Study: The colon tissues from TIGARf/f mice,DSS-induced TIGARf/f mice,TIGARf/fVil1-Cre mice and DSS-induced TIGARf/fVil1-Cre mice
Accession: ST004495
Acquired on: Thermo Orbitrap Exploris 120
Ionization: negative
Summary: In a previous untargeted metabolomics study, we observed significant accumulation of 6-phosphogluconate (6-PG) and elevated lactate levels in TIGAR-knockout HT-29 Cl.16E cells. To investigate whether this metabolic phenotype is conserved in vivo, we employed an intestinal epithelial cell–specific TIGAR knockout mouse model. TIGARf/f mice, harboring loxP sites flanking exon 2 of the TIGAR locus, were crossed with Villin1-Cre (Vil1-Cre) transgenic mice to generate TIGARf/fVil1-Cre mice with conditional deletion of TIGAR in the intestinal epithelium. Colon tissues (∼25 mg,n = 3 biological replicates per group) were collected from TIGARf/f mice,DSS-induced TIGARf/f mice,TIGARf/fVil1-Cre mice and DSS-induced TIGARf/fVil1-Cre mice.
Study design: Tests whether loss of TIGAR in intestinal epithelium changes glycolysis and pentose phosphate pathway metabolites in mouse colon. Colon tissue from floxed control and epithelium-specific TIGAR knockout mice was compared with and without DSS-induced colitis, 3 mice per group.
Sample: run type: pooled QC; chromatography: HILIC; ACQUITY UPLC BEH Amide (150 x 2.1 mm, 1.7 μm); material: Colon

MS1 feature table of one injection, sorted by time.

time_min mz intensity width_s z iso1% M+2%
3.76 225.908 3.0e4 3 - - -
3.77 245.078 5.7e4 3 - - -
3.79 158.046 2.5e4 4 - - -
3.80 250.972 6.7e4 3 - - -
3.80 239.016 3.9e4 3 - - -
3.80 296.975 2.4e4 3 - - -
3.81 220.009 2.5e5 3 - - -
3.81 207.953 1.9e5 5 - - -
3.81 293.052 1.5e5 3 - - -
3.81 192.990 1.4e5 3 - - -
3.81 217.034 1.2e5 3 - - -
3.81 232.999 1.1e5 3 - - -
3.81 293.020 9.5e4 3 - - -
3.81 315.002 8.6e4 3 - - -
3.81 217.021 6.2e4 3 - - -
3.81 180.016 5.3e4 3 - - -
3.81 198.908 4.8e4 4 - - -
3.81 194.987 4.7e4 3 - - -
3.81 375.023 4.1e4 3 - - -
3.81 251.970 4.1e4 3 - - -
3.81 321.019 3.8e4 3 - - -
3.81 213.997 3.2e4 9 - - -
3.81 290.958 3.0e4 3 - - -
3.81 252.968 2.9e4 3 - - -
3.81 226.928 2.8e4 3 - - -
3.81 299.024 2.6e4 3 - - -
3.81 272.931 2.6e4 3 - - -
3.81 157.013 2.5e4 3 - - -
3.81 250.948 2.5e4 3 - - -
3.81 183.986 2.4e4 10 - - -
3.81 397.005 2.4e4 3 - - -
3.81 295.995 2.3e4 3 - - -
3.81 299.037 2.3e4 3 - - -
3.81 228.924 2.2e4 3 - - -
3.81 256.966 2.2e4 3 - - -
3.81 238.022 2.1e4 3 - - -
3.83 214.783 6.1e4 2 - - -
3.83 216.781 5.1e4 2 - - -
3.83 218.779 2.9e4 3 - - -
3.83 212.786 2.9e4 2 - - -
3.83 210.041 2.6e4 2 - - -
3.84 261.088 2.8e4 3 - - -
3.85 218.046 6.6e4 4 - - -
3.85 294.073 3.0e4 3 - - -
3.85 216.989 2.5e4 8 - - -
3.86 159.056 5.5e4 6 - - -
3.87 204.088 6.3e4 3 - - -
3.87 235.047 2.9e4 3 - - -
3.87 156.067 2.2e4 4 - - -
3.88 245.895 1.7e5 5 - - -
3.88 216.880 1.1e5 5 - - -
3.88 268.920 1.1e5 2 - - -
3.88 222.873 9.5e4 4 - - -
3.88 163.840 9.4e4 6 - - -
3.88 190.859 7.9e4 6 - - -
3.88 184.899 7.8e4 4 - - -
3.88 220.876 7.0e4 4 - - -
3.88 186.896 6.6e4 4 - - -
3.88 205.924 6.2e4 4 - - -
3.88 224.870 6.2e4 3 - - -
3.88 218.877 5.8e4 5 - - -
3.88 192.856 5.4e4 6 - - -
3.88 244.998 5.3e4 4 - - -
3.88 270.915 4.2e4 2 - - -
3.88 188.895 3.1e4 4 - - -
3.88 226.868 2.6e4 4 - - -
3.88 247.892 2.6e4 4 - - -
3.88 207.919 2.3e4 4 - - -
3.88 193.854 2.2e4 4 - - -
3.88 179.903 2.1e4 3 - - -
3.89 213.074 3.3e4 2 - - -
3.89 169.012 3.2e4 4 - - -
3.89 299.259 2.5e4 4 - - -
3.90 392.119 1.7e5 4 1 15 -
3.90 171.986 1.0e5 4 - - -
3.90 211.036 7.8e4 10 - - -
3.90 255.968 6.6e4 4 - - -
3.90 176.960 5.6e4 3 - - -
3.90 224.056 2.7e4 12 - - -
3.90 186.114 2.2e4 5 - - -
3.90 202.950 2.1e4 4 - - -
3.91 211.929 2.3e5 6 - - -
3.91 191.020 1.6e5 6 1 7 -
3.91 314.988 1.0e5 3 - - -
3.91 243.018 8.5e4 6 - - -
3.91 213.926 7.2e4 5 - - -
3.91 213.017 7.0e4 15 - - -
3.91 297.962 5.8e4 4 - - -
3.91 223.072 5.6e4 10 - - -
3.91 226.012 4.8e4 15 - - -
3.91 178.843 4.4e4 11 - - -
3.91 270.943 4.1e4 3 - - -
3.91 298.130 3.9e4 8 - - -
3.91 179.935 3.6e4 52 - - -
3.91 167.939 3.4e4 6 - - -
3.91 168.911 3.2e4 7 - - -
3.91 195.929 2.9e4 6 - - -
3.91 398.104 2.9e4 6 - - -
3.91 332.015 2.9e4 3 - - -
3.91 263.950 2.9e4 6 - - -
3.91 246.088 2.8e4 6 - - -
3.91 290.969 2.6e4 6 - - -
3.91 398.123 2.6e4 6 - - -
3.91 389.119 2.6e4 6 - - -
3.91 375.142 2.3e4 4 - - -
3.91 241.923 2.3e4 7 - - -
3.91 349.040 2.3e4 3 - - -
3.91 224.068 2.2e4 13 - - -
3.91 301.129 2.2e4 13 - - -
3.91 320.044 2.2e4 3 - - -
3.92 244.073 4.1e4 3 - - -
3.92 294.050 3.5e4 4 - - -
3.92 321.069 3.2e4 7 - - -
3.92 214.904 3.0e4 7 - - -
3.93 193.072 3.7e4 2 - - -
3.93 155.021 3.5e4 5 - - -
3.93 253.093 2.9e4 2 - - -
3.93 161.047 2.6e4 9 - - -
3.93 240.925 2.5e4 13 - - -
3.94 171.831 7.2e4 4 - - -
3.94 168.825 2.8e4 7 - - -
3.95 216.880 2.0e5 17 - - -
3.95 218.877 1.2e5 17 - - -
3.95 166.018 7.0e4 3 - - -
3.95 197.907 3.3e4 14 - - -
3.95 183.016 2.1e4 5 - - -
3.95 216.082 2.1e4 2 - - -
3.96 171.885 1.5e5 17 - - -
3.96 247.892 4.6e4 9 - - -
3.96 271.228 3.8e4 3 - - -
3.96 198.904 3.6e4 13 - - -
3.96 169.124 2.1e4 5 - - -
3.97 209.046 2.2e5 3 - - -
3.97 189.862 8.1e4 22 - - -
3.97 244.897 6.0e4 15 - - -
3.97 173.882 4.6e4 16 - - -
3.97 241.802 3.8e4 16 - - -
3.97 196.853 3.4e4 32 - - -
3.97 266.915 2.7e4 14 - - -
3.98 216.781 1.9e5 36 - - -
3.98 217.878 1.0e5 16 - - -
3.98 212.786 1.0e5 36 - - -
3.98 170.887 3.9e4 16 - - -
3.98 216.992 2.7e4 7 - - -
3.98 294.023 2.4e4 3 - - -
3.99 251.079 4.5e4 2 - - -
3.99 236.093 2.3e4 3 - - -
4.00 214.783 2.1e5 36 - - -
4.00 218.778 9.4e4 36 - - -
4.00 170.823 5.4e4 6 - - -
4.00 220.028 5.4e4 3 - - -
4.00 220.776 3.2e4 35 - - -
4.00 193.854 3.0e4 18 - - -
4.01 219.875 4.0e4 17 - - -
4.02 192.881 9.1e4 43 - - -
4.02 161.022 4.3e4 3 - - -
4.02 157.039 2.7e4 4 - - -
4.02 370.069 1.8e5 3 2 43 -
4.02 369.104 2.7e4 6 - - -
4.02 193.840 2.3e4 34 - - -
4.04 170.824 5.7e4 12 - - -
4.04 168.827 4.4e4 21 - - -
4.04 216.989 3.4e4 14 - - -
4.04 239.805 2.1e4 16 - - -
4.05 240.063 2.9e4 12 - - -
4.05 243.800 2.7e4 32 - - -
4.06 192.067 6.5e4 4 - - -
4.07 165.077 4.7e4 3 - - -
4.07 202.108 4.4e4 4 - - -
4.07 193.087 3.7e4 95 - - -
4.07 217.016 3.1e4 33 - - -
4.08 172.098 5.6e4 3 - - -
4.08 182.021 2.3e4 2 - - -
4.09 184.000 5.4e4 3 - - -
4.09 294.050 5.1e4 14 - - -
4.09 321.069 3.7e4 14 - - -
4.09 213.883 2.8e4 23 - - -
4.10 157.062 5.2e4 7 - - -
4.10 158.912 4.2e4 9 - - -
4.11 160.038 8.2e4 5 - - -
4.11 258.073 4.6e4 12 - - -
4.11 320.114 4.4e4 7 - - -
4.11 159.042 3.5e4 5 - - -
4.11 182.930 3.1e4 22 - - -
4.11 383.109 2.8e4 7 - - -
4.12 199.059 2.8e4 3 - - -
4.13 195.933 9.0e4 34 - - -
4.13 162.042 4.6e4 3 - - -
4.17 158.021 3.9e4 4 - - -
4.17 217.017 3.5e4 11 - - -
4.18 170.826 5.7e4 5 - - -
4.19 302.910 6.1e4 3 - - -
4.19 300.913 5.1e4 3 - - -
4.19 304.907 3.8e4 3 - - -
4.20 252.024 3.4e4 3 - - -
4.21 224.023 4.9e4 3 - - -
4.21 197.930 2.9e4 37 - - -
4.22 214.995 7.1e4 3 - - -
4.22 242.014 6.9e4 3 - - -
4.22 383.094 5.4e4 5 - - -
4.22 239.040 5.0e4 3 - - -
4.22 320.099 3.5e4 5 - - -
4.22 356.075 2.7e4 5 - - -
4.22 315.026 2.5e4 2 - - -
4.22 377.966 2.6e4 35 - - -
4.22 375.995 2.4e4 35 - - -
4.24 285.126 3.0e4 6 - - -
4.25 288.931 7.9e4 4 - - -
4.25 286.934 5.5e4 4 - - -
4.25 290.928 5.1e4 4 - - -
4.25 172.098 4.6e4 2 - - -
4.25 281.938 4.3e4 4 - - -
4.25 283.935 3.1e4 4 - - -
4.26 158.082 8.8e4 3 - - -
4.26 301.981 3.2e4 35 - - -
4.26 186.114 1.1e5 3 - - -
4.26 217.016 3.3e4 6 - - -
4.27 350.947 2.3e4 37 - - -
4.28 245.987 1.6e5 3 - - -
4.28 258.899 2.9e4 2 - - -
4.28 218.968 2.7e4 2 - - -
4.28 174.818 2.3e4 8 - - -
4.28 260.896 2.3e4 2 - - -
4.31 173.886 3.5e4 8 - - -
4.31 258.868 3.1e4 5 - - -
4.32 198.853 1.2e5 36 - - -
4.32 178.051 4.8e4 2 - - -
4.32 175.883 4.0e4 7 - - -
4.32 263.864 2.4e4 5 - - -
4.32 168.829 4.4e4 15 - - -
4.32 217.017 3.7e4 7 - - -
4.32 216.992 3.2e4 3 - - -
4.32 265.861 3.0e4 5 - - -
4.32 356.964 2.3e4 35 - - -
4.33 274.048 2.0e5 2 2 35 -
4.33 265.157 3.4e4 9 - - -
4.34 172.821 6.1e4 27 - - -
4.34 203.845 5.6e4 36 - - -
4.35 187.134 3.5e4 3 - - -
4.35 257.176 3.3e4 3 - - -
4.35 220.868 2.1e4 17 - - -
4.36 178.018 9.1e4 3 - - -
4.36 199.038 8.7e4 3 - - -
4.36 200.850 7.9e4 35 - - -
4.36 188.093 3.3e4 2 - - -
4.36 198.873 2.9e4 44 - - -
4.36 172.818 2.3e4 27 - - -
4.37 170.842 8.9e4 36 - - -
4.37 266.044 5.6e4 12 - - -
4.37 250.995 3.2e4 2 - - -
4.37 172.843 2.2e4 30 - - -
4.38 230.067 4.2e4 13 - - -
4.38 300.182 2.8e4 3 - - -
4.39 226.083 4.8e4 2 - - -
4.39 216.989 4.0e4 12 - - -
4.39 174.818 2.8e4 6 - - -
4.40 381.009 8.6e4 35 - - -
4.40 293.063 7.5e4 12 - - -
4.40 190.054 7.4e4 2 - - -
4.40 199.059 2.8e4 2 - - -
4.40 387.025 2.2e4 31 - - -
4.41 305.023 5.1e4 34 - - -
4.42 274.962 4.3e4 35 - - -
4.43 215.997 2.3e4 4 - - -
4.44 176.039 8.5e4 2 - - -
4.46 170.849 2.1e4 10 - - -
4.46 246.088 1.6e5 2 1 13 -
4.47 196.029 3.5e4 3 - - -
4.47 204.078 3.0e4 2 - - -
4.47 184.899 2.3e4 3 - - -
4.47 172.958 2.2e4 33 - - -
4.48 178.815 3.5e4 8 - - -
4.48 244.998 2.5e4 4 - - -
4.49 223.798 5.6e4 4 1 26 59
4.49 221.801 3.8e4 4 - - -
4.49 232.975 2.9e4 18 - - -
4.49 285.982 2.5e4 2 - - -
4.49 287.979 2.1e4 2 - - -
4.50 172.839 6.0e4 25 - - -
4.50 174.818 2.9e4 5 - - -
4.50 176.022 2.6e4 4 - - -
4.51 323.073 3.4e4 4 - - -
4.52 249.970 1.2e5 3 - - -
4.52 245.879 9.3e4 2 - - -
4.52 265.886 7.9e4 3 - - -
4.52 186.864 7.0e4 3 - - -
4.52 187.861 6.8e4 4 - - -
4.52 247.892 6.2e4 2 - - -
4.52 188.861 5.2e4 3 - - -
4.52 194.853 4.9e4 4 - - -
4.52 262.892 4.1e4 3 - - -
4.52 161.914 2.8e4 3 - - -
4.53 326.994 2.1e5 3 - - -
4.53 223.839 1.3e5 3 - - -
4.53 172.822 1.1e5 16 - - -
4.53 154.869 1.0e5 3 - - -
4.53 256.822 9.7e4 2 - - -
4.53 172.823 9.5e4 9 - - -
4.53 258.819 9.0e4 3 - - -
4.53 220.873 8.7e4 2 - - -
4.53 253.827 7.7e4 3 - - -
4.53 217.850 6.9e4 3 - - -
4.53 297.869 5.3e4 3 - - -
4.53 252.945 4.8e4 3 - - -
4.53 222.842 4.2e4 3 - - -
4.53 177.845 3.8e4 2 - - -
4.53 177.825 3.5e4 34 - - -
4.53 288.921 2.7e4 2 - - -
4.53 178.827 2.5e4 34 - - -
4.54 225.926 2.3e5 3 - - -
4.54 299.963 1.8e5 2 - - -
4.54 153.002 9.4e4 4 - - -
4.54 261.902 9.0e4 2 - - -
4.54 272.944 8.6e4 2 - - -
4.54 232.965 8.5e4 2 - - -
4.54 220.845 7.8e4 3 - - -
4.54 206.975 6.8e4 2 - - -
4.54 156.866 6.6e4 3 - - -
4.54 227.923 6.1e4 3 - - -
4.54 274.941 5.2e4 2 - - -
4.54 286.772 3.7e4 2 - - -
4.54 297.823 3.6e4 2 - - -
4.54 184.984 3.3e4 11 - - -
4.54 272.795 3.0e4 3 - - -
4.54 204.069 2.5e4 7 - - -
4.54 180.860 2.2e5 6 - - -
4.54 186.925 2.2e5 2 - - -
4.54 262.784 1.8e5 2 - - -
4.54 151.026 1.7e5 2 - - -
4.54 202.803 1.6e5 3 - - -
4.54 178.859 1.6e5 6 - - -
4.54 177.860 1.6e5 6 - - -
4.54 268.801 1.4e5 2 - - -
4.54 245.925 1.2e5 2 - - -
4.54 260.787 1.1e5 2 - - -
4.54 264.781 1.1e5 2 - - -
4.54 210.842 1.1e5 2 - - -
4.54 160.038 1.1e5 4 - - -
4.54 247.922 9.8e4 2 - - -
4.54 270.798 8.9e4 2 - - -
4.54 198.908 8.6e4 3 - - -
4.54 208.845 8.5e4 2 - - -
4.54 266.804 8.2e4 2 - - -
4.54 177.903 7.5e4 4 - - -
4.54 181.000 7.0e4 4 - - -
4.54 152.884 6.1e4 3 - - -
4.54 150.887 5.9e4 3 - - -
4.54 204.825 5.5e4 2 - - -
4.54 256.767 5.2e4 2 - - -
4.54 212.839 5.1e4 2 - - -
4.54 266.778 5.1e4 2 - - -
4.54 180.840 5.0e4 7 - - -
4.54 150.861 4.0e4 5 - - -
4.54 184.859 3.9e4 6 - - -
4.54 216.082 3.8e4 7 - - -
4.54 202.828 3.6e4 2 - - -
4.54 260.078 3.4e4 4 - - -
4.54 181.857 3.4e4 6 - - -
4.54 250.976 3.3e4 18 - - -
4.54 204.800 3.1e4 3 - - -
4.54 180.856 3.0e4 6 - - -
4.54 280.755 3.0e4 2 - - -
4.54 264.074 2.7e4 7 - - -
4.54 231.069 2.4e4 9 - - -
4.54 230.801 2.4e4 5 - - -
4.54 342.077 2.3e4 7 - - -
4.54 286.050 2.2e4 3 - - -
4.55 176.859 1.1e5 6 - - -
4.55 179.861 8.4e4 7 - - -
4.55 176.843 7.3e4 6 - - -
4.55 296.054 7.0e4 7 - - -
4.55 172.908 5.4e4 6 - - -
4.55 195.906 5.4e4 3 - - -
4.55 178.843 5.3e4 7 - - -
4.55 152.937 5.1e4 6 - - -
4.55 243.028 4.8e4 11 - - -
4.55 294.994 4.8e4 4 - - -
4.55 159.043 4.3e4 4 - - -
4.55 285.171 4.3e4 2 - - -
4.55 187.885 3.8e4 52 - - -
4.55 227.074 3.7e4 12 - - -
4.55 157.040 3.6e4 4 - - -
4.55 298.051 3.0e4 4 - - -
4.56 312.908 2.6e5 4 1 27 42
4.56 213.017 1.9e5 5 - - -
4.56 281.014 1.0e5 4 - - -
4.56 208.935 9.1e4 4 - - -
4.56 300.968 5.8e4 4 - - -
4.56 211.109 5.4e4 6 - - -
4.56 371.104 4.6e4 6 - - -
4.56 336.898 4.3e4 3 - - -
4.56 229.041 3.4e4 7 - - -
4.56 286.912 3.3e4 4 - - -
4.56 380.905 3.1e4 3 - - -
4.56 196.994 3.0e4 4 - - -
4.56 339.927 3.0e4 4 - - -
4.56 191.817 3.0e4 4 - - -
4.56 316.991 2.8e4 4 - - -
4.56 280.018 2.5e4 3 - - -
4.56 398.104 2.3e4 5 - - -
